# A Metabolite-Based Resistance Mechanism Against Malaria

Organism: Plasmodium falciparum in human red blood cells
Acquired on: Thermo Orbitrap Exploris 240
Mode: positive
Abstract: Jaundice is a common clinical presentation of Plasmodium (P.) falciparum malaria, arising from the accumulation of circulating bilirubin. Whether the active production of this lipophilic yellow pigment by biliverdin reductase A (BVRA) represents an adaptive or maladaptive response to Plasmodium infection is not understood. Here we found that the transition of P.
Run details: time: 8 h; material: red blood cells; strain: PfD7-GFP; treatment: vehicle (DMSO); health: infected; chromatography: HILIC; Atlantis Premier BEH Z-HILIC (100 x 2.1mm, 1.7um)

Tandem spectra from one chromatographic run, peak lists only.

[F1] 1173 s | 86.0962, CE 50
86.0968=100
81.0648=43

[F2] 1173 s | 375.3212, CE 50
204.8784=100
214.2404=94
222.2449=92
140.1633=85
53.9608=82

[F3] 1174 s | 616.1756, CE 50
557.1609=100
616.1769=81
498.1508=76
497.1428=33
483.1323=12

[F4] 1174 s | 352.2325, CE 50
218.1165=100
69.0708=97
348.3639=97
54.0753=94

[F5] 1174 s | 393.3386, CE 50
322.2536=100
229.2636=26
322.9564=24
345.8742=22
198.9922=22

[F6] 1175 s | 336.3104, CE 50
119.2956=100
93.7751=91
71.7743=81
53.1412=74

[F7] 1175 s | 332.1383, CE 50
91.0542=100
58.0651=41
240.2686=24

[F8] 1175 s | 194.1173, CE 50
135.0440=100
194.1181=58
58.0651=30
107.0490=25

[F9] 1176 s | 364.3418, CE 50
155.9469=100
148.0934=97
55.0079=93
58.4089=88

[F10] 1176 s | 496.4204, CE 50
89.0599=100
428.2457=94
114.9079=81
91.9583=73
184.1587=71

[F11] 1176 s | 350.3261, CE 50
133.8876=100
189.7036=84

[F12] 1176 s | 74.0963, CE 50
74.0964=100
46.0651=11

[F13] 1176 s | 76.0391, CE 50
76.0395=100

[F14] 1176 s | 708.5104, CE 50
495.2654=100
327.0775=83
551.3282=81
383.1398=66
439.2036=62
607.3916=44
251.0473=14
91.0546=8
328.2202=8
257.8684=8

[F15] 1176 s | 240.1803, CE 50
154.8750=100
65.0908=100
158.8664=96
85.9724=92
87.0654=89
92.9196=88
77.8837=88
84.9224=88
209.0441=83
89.0598=81

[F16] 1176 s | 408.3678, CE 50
124.6781=100
177.8636=81
156.4398=76
401.6661=67
96.3910=67

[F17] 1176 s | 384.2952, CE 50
59.0492=100
95.0942=81
62.9122=73
241.9492=68
115.0858=61

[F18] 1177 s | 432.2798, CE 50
111.8863=100
65.9166=100
57.6670=98
121.7341=98
84.1153=94

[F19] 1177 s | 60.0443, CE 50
60.0443=100
43.0178=31
42.0337=1

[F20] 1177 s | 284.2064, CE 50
144.0027=100
67.1436=93
64.9880=89
70.8806=86
83.6600=82

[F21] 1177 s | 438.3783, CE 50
89.0592=100
183.1985=99
111.0357=91
53.2583=89
98.7083=88
88.6676=83
103.1731=79

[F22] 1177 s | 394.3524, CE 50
323.2537=100
394.3495=99
265.7807=87
83.3665=83
67.3920=82
62.4159=82

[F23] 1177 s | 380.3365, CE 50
328.2450=100
181.0548=99
81.1036=97
150.1786=93

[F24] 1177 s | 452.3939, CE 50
89.0598=100
98.5934=61
107.0708=58
154.4616=57
399.8174=55
217.4606=50

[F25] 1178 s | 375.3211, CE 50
254.6526=100
139.0462=97
109.6162=95
234.1787=90
64.5309=84

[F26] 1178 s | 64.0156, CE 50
48.0448=100
43.0380=94
58.9380=92
42.1094=91
57.4376=91
58.2043=88
40.3393=87
44.8793=85
40.9188=84
47.5208=84

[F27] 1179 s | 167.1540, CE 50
167.1543=100
132.2472=13

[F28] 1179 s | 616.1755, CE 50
616.1741=100
557.1635=55
498.1495=43
497.1396=37
483.1215=10
168.1261=10

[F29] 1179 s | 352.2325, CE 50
296.2094=100
54.2454=91
57.6812=86
322.6594=81

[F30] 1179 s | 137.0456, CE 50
137.0460=100
80.8808=17
76.0271=14
81.0145=14
82.8940=13
44.0605=13
82.9926=12

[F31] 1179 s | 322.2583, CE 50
148.0740=100
190.8687=95
123.8721=87
59.9944=74

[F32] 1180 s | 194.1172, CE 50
135.0439=100
194.1179=64
58.0653=21
128.8704=15

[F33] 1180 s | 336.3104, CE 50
101.5192=100
173.9214=89
124.5787=85

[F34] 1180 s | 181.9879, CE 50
45.0331=100
56.2211=85
41.5713=75
81.6125=71
59.4011=70
96.9724=70
111.0684=63
50.6545=63

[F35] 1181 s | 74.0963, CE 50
74.0964=100
46.0651=11

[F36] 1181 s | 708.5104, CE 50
495.2639=100
551.3278=97
327.0781=91
439.2029=85
383.1411=81
607.3924=44
251.0460=19
166.1364=9
136.9933=8
276.3300=8

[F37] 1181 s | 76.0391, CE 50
76.0394=100
70.2805=36
54.3084=34

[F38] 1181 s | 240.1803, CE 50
184.9925=100
184.3057=98
55.3418=97

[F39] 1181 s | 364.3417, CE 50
228.4200=100
143.6967=98
132.9428=96
122.8338=96
87.5930=86
119.5893=84
111.8404=80
73.8008=78
101.3510=78

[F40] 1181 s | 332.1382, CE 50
91.0541=100
58.0650=41
240.2684=23

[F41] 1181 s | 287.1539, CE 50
177.0674=100
180.0808=89
97.0047=45
99.0807=37
94.9821=27
140.1302=24

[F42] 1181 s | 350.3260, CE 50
278.0281=100
298.5071=90
308.1164=83

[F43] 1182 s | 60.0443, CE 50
60.0443=100
43.0178=32
42.0338=1

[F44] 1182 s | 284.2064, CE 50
78.1015=100
266.2232=98
68.4719=96
176.2788=94
84.9598=86

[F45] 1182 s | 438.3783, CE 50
89.0596=100
56.0779=44
96.9709=44
97.9079=43
179.9224=41

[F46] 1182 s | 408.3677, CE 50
332.5953=100
277.2809=97
103.3137=94
55.7483=93
154.4597=92
338.8051=86
109.5843=82
142.3107=78
52.1562=74

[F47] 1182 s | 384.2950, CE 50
59.0494=100
55.2419=72
145.0625=70
379.8951=67
67.1535=64

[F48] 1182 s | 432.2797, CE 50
132.2709=100
228.4219=91
137.9843=75
55.3872=71
72.4165=70
96.4069=69
214.5938=68
208.3535=63

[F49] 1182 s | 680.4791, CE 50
131.2748=100
451.6771=98
101.3391=94
113.2945=86

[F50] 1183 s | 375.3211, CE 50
56.7590=100
78.2633=95
224.3431=91
292.4880=89
51.5505=86
75.3896=86
182.3978=85
150.9014=76
153.3970=74
130.9933=71

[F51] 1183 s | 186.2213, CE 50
57.0700=100

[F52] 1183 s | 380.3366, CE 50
192.7315=100
302.5945=98
69.0852=97
94.5580=94
198.1319=89
61.4569=88
64.0438=81

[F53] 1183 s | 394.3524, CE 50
67.7777=100
94.6880=94
193.7226=89
131.4643=84
353.2294=84
105.8178=81
353.2932=78
127.1548=77

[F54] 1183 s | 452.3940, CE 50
89.0596=100
230.8023=86
440.2326=72
101.9635=64

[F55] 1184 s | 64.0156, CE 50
40.6484=100
54.2844=96

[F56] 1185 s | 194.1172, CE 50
135.0441=100
194.1175=58
58.0652=21
107.0492=20
62.0040=14

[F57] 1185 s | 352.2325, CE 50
128.9389=100
58.4887=88
56.6358=86
261.1557=85
60.0017=84
92.2567=79

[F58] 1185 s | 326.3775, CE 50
326.3797=100
144.4503=42
67.0650=42
135.5614=40
67.2600=39

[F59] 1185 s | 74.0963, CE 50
74.0963=100
46.0650=10

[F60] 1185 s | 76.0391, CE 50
76.0393=100
44.4935=42
54.7283=42
40.8207=41

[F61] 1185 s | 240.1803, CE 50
221.2205=100
66.8650=94
75.8307=91
93.3890=87
84.4706=86
57.2026=84
56.2098=81

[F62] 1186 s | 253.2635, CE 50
253.2621=100
85.0761=20
89.0598=18
71.1763=17
60.5369=15
99.4314=14

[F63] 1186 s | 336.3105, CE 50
69.8285=100
151.6938=100
75.0741=96
82.1595=86
118.5497=84
75.0805=83

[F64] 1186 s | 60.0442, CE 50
60.0443=100
43.0178=31
42.0338=1

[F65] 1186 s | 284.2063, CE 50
81.0355=100
82.8824=100
195.9566=90
127.8840=90
231.1907=83
117.8621=81
108.9254=80
216.8029=80
77.8920=80
99.0822=79

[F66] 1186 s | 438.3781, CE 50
89.0596=100
85.6010=74
142.5640=71
67.6195=65

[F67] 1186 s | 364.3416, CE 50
58.3842=100
207.9457=100
138.8168=89
94.5633=84

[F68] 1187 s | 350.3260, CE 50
65.3564=100
71.3605=96
333.2293=88
52.7696=88
141.1768=84

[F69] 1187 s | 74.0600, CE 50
46.0650=100

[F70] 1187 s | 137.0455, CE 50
137.0458=100
44.2218=13
80.0857=12
127.9256=12

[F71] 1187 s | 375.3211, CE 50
55.9228=100
373.6796=91
155.2215=88
64.2786=87
289.9944=86
66.1218=86
55.6102=84
180.6778=78

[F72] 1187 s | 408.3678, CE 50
65.5871=100
61.8495=91
83.7497=89
121.9705=89
151.1913=88
123.0853=82

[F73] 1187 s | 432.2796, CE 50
65.0635=100
219.2385=95
139.9289=94
154.8791=89
117.9075=83

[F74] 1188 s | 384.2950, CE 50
59.0491=100
128.8400=58
335.8351=55
59.9149=55
137.9567=54
58.0717=54

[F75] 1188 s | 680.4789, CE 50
194.5459=100
77.9525=98
532.0211=96

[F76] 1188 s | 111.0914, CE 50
111.0915=100
70.0651=24

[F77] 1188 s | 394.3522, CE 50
98.1502=100
121.6896=98
51.8886=92

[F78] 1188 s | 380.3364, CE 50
54.3494=100
89.0597=74
50.4849=72
96.8752=71
54.1005=70
96.3285=70
95.0332=67
121.6712=67

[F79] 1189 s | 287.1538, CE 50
177.0673=100
180.0810=65
97.0052=48
54.0485=17
81.0700=16

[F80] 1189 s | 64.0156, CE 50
41.6400=100
41.4977=96
50.3206=94
62.5009=92
59.9227=92
43.0983=90
56.2025=89
57.9880=89
61.2516=88
52.3302=88

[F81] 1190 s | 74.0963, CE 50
74.0964=100
46.0650=10

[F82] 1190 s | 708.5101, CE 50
495.2665=100
551.3275=98
327.0774=81
383.1395=57
439.2012=49
607.3884=39
251.0458=18
554.1709=7
196.1548=7
567.9846=6

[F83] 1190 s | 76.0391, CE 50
76.0391=100
69.5092=60
54.4524=43
69.4862=42
54.8257=40

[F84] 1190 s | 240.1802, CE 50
93.4041=100
102.8714=97
161.7189=94
92.6736=93
70.7554=90
50.3721=90
98.7847=87
91.0652=83

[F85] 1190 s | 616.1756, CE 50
616.1798=100
557.1620=88
498.1522=81
497.1434=51
176.1115=15
286.9749=14
72.8810=13

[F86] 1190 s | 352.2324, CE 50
59.3993=100
245.0605=88
154.0398=85
95.1675=82

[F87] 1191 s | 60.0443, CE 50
60.0443=100
43.0178=30
42.0337=1

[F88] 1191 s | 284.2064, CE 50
122.6642=100
250.5063=97
152.6994=90
68.6913=88
64.2022=87
82.1763=79
114.2985=79

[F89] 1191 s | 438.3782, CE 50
89.0599=100
400.4058=50
312.0809=46
407.3398=45
51.0203=42

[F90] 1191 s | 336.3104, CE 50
85.4336=100
208.4067=94
187.7402=85
199.9520=83
310.7817=77

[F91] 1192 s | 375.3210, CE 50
94.5704=100
68.6702=97
232.9440=92
87.0682=90
84.5514=87
67.6563=79

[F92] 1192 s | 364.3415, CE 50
169.8129=100
228.4150=92
104.4281=90

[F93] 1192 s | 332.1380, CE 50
91.0541=100
58.0650=40
240.2685=23

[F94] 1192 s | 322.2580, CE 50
56.8281=100
61.0575=89
148.8345=85
186.9651=84
149.4613=79

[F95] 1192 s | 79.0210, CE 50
79.0212=100
41.1151=25
52.8170=25

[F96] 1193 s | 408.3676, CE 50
73.3172=100
275.2680=96
191.6198=95
297.9850=94
264.7839=94
145.3058=93
68.4461=93
329.5422=91

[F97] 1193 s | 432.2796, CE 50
225.4096=100
57.9257=94
86.1517=93
357.8965=84
212.4018=82
62.7707=81
334.1865=80
105.5636=79
128.2720=74

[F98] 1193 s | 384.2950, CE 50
59.0492=100
228.4400=49
60.8705=48
67.1127=46
181.1889=45
236.5525=42
117.3732=39

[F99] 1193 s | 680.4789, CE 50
265.4998=100
146.7616=99
185.9480=99
114.0273=95
117.5661=92

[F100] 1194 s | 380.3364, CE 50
278.4865=100
64.3960=97
89.4392=94

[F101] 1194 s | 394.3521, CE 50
311.9094=100
100.8704=100
127.2199=92

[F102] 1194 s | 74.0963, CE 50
74.0963=100
46.0650=11

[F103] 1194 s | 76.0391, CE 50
76.0394=100

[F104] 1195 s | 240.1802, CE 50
118.9355=100
120.6411=94
80.0876=92
64.8624=81

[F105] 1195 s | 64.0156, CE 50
58.5142=100

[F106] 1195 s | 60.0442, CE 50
60.0443=100
43.0178=32
42.0337=1

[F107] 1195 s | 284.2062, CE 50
160.1224=100
100.5737=93
111.7516=91
64.2865=86
64.4357=85
182.7923=82

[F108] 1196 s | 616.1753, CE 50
616.1732=100
498.1490=87
557.1624=62
497.1411=54
149.9165=15
544.7066=14

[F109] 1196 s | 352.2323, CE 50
275.9183=100
328.9711=94
176.0289=94
138.7620=93
83.5496=88
51.5867=86

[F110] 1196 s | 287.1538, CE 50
177.0675=100
97.0050=84
180.0810=84
81.0695=31
99.0805=29
111.0202=27

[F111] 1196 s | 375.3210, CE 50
151.4975=100
57.7200=98
67.6397=89

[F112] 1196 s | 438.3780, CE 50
89.0600=100
141.4909=72
95.7931=58
90.8214=56
226.9074=53

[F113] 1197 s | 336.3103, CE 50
179.0441=100
102.0526=97
193.1692=84
330.8241=82

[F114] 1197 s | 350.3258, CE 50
152.1003=100
66.5062=96
115.8449=89
86.7189=88
116.1779=86
147.2191=85
248.1101=85
195.2910=82
96.4999=80
51.4473=80

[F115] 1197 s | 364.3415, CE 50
55.9914=100
293.8564=96
112.9619=96
64.9580=93
359.7099=90

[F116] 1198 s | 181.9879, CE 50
135.8787=100
63.5046=96
150.6015=95
75.4968=86
94.6241=82

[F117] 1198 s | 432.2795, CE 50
117.5566=100
117.8848=98
234.4009=96
51.2184=95

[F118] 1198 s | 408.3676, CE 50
65.9197=100
181.8235=98
88.8603=92
89.0601=91
65.9527=90
